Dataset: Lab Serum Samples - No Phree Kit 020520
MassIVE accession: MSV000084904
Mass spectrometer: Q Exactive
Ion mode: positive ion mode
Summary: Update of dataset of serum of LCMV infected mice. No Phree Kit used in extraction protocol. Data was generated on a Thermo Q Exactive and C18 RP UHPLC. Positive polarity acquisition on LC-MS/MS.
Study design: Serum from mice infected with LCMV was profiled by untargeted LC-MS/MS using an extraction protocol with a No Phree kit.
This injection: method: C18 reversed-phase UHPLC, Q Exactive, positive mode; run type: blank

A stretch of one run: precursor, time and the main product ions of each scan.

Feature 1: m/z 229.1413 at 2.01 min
  64.042(5)
  84.960(16)
  135.037(7)
  156.062(6)
  178.934(10)
  206.929(16)
  219.876(8)
  224.939(20)
  229.141(100)

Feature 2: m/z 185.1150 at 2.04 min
  61.011(10)
  79.022(16)
  84.960(31)
  93.037(16)
  95.016(10)
  102.971(7)
  145.104(6)
  162.007(8)
  163.115(32)
  185.115(100)

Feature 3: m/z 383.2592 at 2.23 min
  77.936(6)
  123.042(10)
  181.085(6)
  383.259(100)

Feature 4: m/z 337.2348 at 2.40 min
  69.070(5)
  97.102(6)
  109.101(3)
  174.991(6)
  185.012(5)
  189.006(13)
  203.022(4)
  225.043(6)
  239.059(4)
  337.235(100)

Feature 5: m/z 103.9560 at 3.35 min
  53.998(2)
  55.019(1)
  60.082(7)
  62.930(100)
  63.011(7)
  64.019(5)
  70.034(2)
  77.027(2)
  81.022(2)
  103.956(2)

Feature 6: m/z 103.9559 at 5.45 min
  53.998(1)
  55.019(2)
  60.082(4)
  62.930(100)
  63.011(8)
  64.019(3)
  77.027(1)
  80.940(2)
  81.021(2)

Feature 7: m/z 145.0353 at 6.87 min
  62.930(4)
  84.960(11)
  97.008(7)
  102.971(3)
  103.956(3)
  104.009(3)
  116.972(2)
  118.968(5)
  121.966(21)
  122.020(100)

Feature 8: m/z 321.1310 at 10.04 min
  160.076(6)
  236.804(5)
  321.131(100)

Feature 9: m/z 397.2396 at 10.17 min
  80.094(7)
  81.046(6)
  123.042(11)
  209.077(16)
  211.215(7)
  264.269(9)
  279.834(8)
  280.009(7)
  379.226(12)
  397.237(100)

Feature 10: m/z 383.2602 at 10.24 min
  56.945(4)
  109.946(6)
  115.988(5)
  123.043(10)
  126.922(6)
  161.099(6)
  246.074(6)
  337.874(6)
  365.246(8)
  383.259(100)

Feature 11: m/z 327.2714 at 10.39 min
  71.051(3)
  77.006(21)
  95.016(100)
  98.985(6)
  113.027(4)
  196.834(4)
  327.272(22)

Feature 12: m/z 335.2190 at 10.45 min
  83.114(5)
  184.074(34)
  250.253(14)
  279.937(6)
  335.219(100)

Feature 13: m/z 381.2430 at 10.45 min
  110.864(6)
  123.042(6)
  230.014(7)
  381.243(100)

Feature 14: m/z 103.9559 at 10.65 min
  58.066(6)
  60.082(14)
  62.930(100)

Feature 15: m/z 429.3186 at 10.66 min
  69.071(3)
  81.070(4)
  83.087(2)
  86.098(2)
  97.102(2)
  192.980(2)
  255.917(2)
  290.883(2)
  311.293(3)
  429.319(100)

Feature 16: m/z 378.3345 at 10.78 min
  58.728(4)
  73.423(5)
  106.310(5)
  134.508(5)
  140.409(5)
  167.227(5)
  268.108(6)
  378.335(100)

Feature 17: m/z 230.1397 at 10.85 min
  148.087(16)
  189.112(12)
  230.140(100)
